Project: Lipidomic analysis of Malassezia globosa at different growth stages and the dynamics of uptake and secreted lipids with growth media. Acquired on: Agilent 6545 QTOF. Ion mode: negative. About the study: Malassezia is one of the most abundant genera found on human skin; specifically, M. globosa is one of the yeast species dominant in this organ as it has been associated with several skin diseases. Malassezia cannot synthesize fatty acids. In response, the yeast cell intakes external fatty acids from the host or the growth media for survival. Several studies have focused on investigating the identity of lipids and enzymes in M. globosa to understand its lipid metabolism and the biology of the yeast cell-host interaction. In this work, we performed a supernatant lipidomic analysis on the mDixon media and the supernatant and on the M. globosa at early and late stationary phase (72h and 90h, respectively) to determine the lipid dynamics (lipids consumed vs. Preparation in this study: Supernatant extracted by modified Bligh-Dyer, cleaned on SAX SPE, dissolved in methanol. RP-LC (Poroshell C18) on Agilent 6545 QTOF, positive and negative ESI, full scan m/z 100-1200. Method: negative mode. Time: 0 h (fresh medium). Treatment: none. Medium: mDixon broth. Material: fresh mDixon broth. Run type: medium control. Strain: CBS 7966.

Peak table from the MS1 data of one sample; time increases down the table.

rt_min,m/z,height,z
2.55,343.250,1.7e3,-
2.56,463.344,1.7e3,1
2.56,591.356,1.1e3,1
2.58,419.282,2.7e3,1
2.58,248.023,1.2e3,-
2.58,169.834,2.4e3,-
2.59,167.836,1.7e3,-
2.60,160.007,1.1e3,-
2.64,134.877,1.0e3,-
2.66,220.027,1.2e3,-
2.69,299.224,2.1e3,-
2.69,360.256,1.6e3,-
2.69,271.228,1.2e3,-
2.71,251.202,3.1e3,1
2.72,297.244,2.1e3,-
2.72,105.018,1.3e3,-
2.72,298.240,1.5e3,-
2.72,116.025,1.3e3,-
2.73,135.004,1.1e3,-
2.74,269.212,1.0e3,-
2.75,221.025,1.1e3,-
2.77,182.989,1.3e3,-
2.83,155.874,1.3e3,-
2.84,175.023,1.1e3,-
2.84,223.798,1.8e3,-
2.86,422.290,1.3e3,-
2.86,265.148,1.5e3,-
2.87,269.213,2.4e3,-
2.87,107.025,1.5e3,-
2.87,534.291,1.1e3,-
2.87,463.288,3.2e3,1
2.87,507.296,1.9e3,1
2.87,533.276,1.7e3,-
2.87,293.179,1.4e3,-
2.87,535.289,1.1e3,-
2.87,504.298,1.1e3,-
2.88,339.201,2.9e3,1
2.88,384.257,2.5e3,-
2.88,420.324,2.0e3,1
2.88,580.124,1.5e3,-
2.88,861.551,1.5e3,1
2.88,487.269,1.4e3,-
2.88,718.532,1.3e3,1
2.88,421.229,1.2e3,1
2.88,717.533,1.2e3,-
2.88,113.003,1.1e3,-
2.88,341.252,2.8e3,-
2.88,311.170,2.5e3,1
2.88,271.229,2.4e3,-
2.88,385.259,1.2e3,-
2.88,533.293,1.1e3,-
2.89,462.292,1.1e3,-
2.92,174.024,1.1e3,-
2.96,167.836,1.6e3,-
2.97,175.003,1.1e3,-
2.99,797.558,1.7e3,1
3.00,161.005,1.1e3,-
3.01,218.032,1.0e3,-
3.02,497.097,1.2e3,-
3.02,264.966,1.1e3,-
3.04,105.017,1.1e3,-
3.04,284.268,1.1e3,-
3.05,119.025,1.5e3,-
3.05,323.260,1.9e3,-
3.05,319.228,1.3e3,-
3.05,249.022,1.1e3,-
3.08,248.024,1.1e3,-
3.09,982.990,3.1e3,-
3.09,854.580,1.6e3,1
3.09,109.041,1.8e3,-
3.10,797.560,1.8e3,1
3.12,433.297,2.7e3,-
3.12,132.013,2.3e3,-
3.12,269.213,1.1e3,-
3.12,180.923,1.4e3,-
3.12,271.229,1.3e3,-
3.13,168.836,2.5e3,-
3.13,434.301,1.2e3,-
3.18,257.213,2.2e3,-
3.19,175.022,1.4e3,-
3.28,127.897,1.1e3,-
3.29,220.027,1.1e3,-
3.30,341.252,2.6e3,-
3.32,325.259,1.3e3,-
3.33,161.004,1.1e3,-
3.34,291.198,2.6e3,-
3.34,313.239,1.4e3,-
3.34,221.024,1.1e3,-
3.35,155.874,1.5e3,-
3.35,249.021,1.0e3,-
3.37,323.260,2.0e3,-
3.44,116.026,1.5e3,-
3.44,175.022,1.2e3,-
3.44,105.018,1.2e3,-
3.44,157.015,1.5e3,-
3.48,257.212,1.4e3,-
3.49,119.025,1.2e3,-
3.53,109.040,1.9e3,-
3.53,312.255,1.2e3,-
3.54,176.020,1.1e3,-
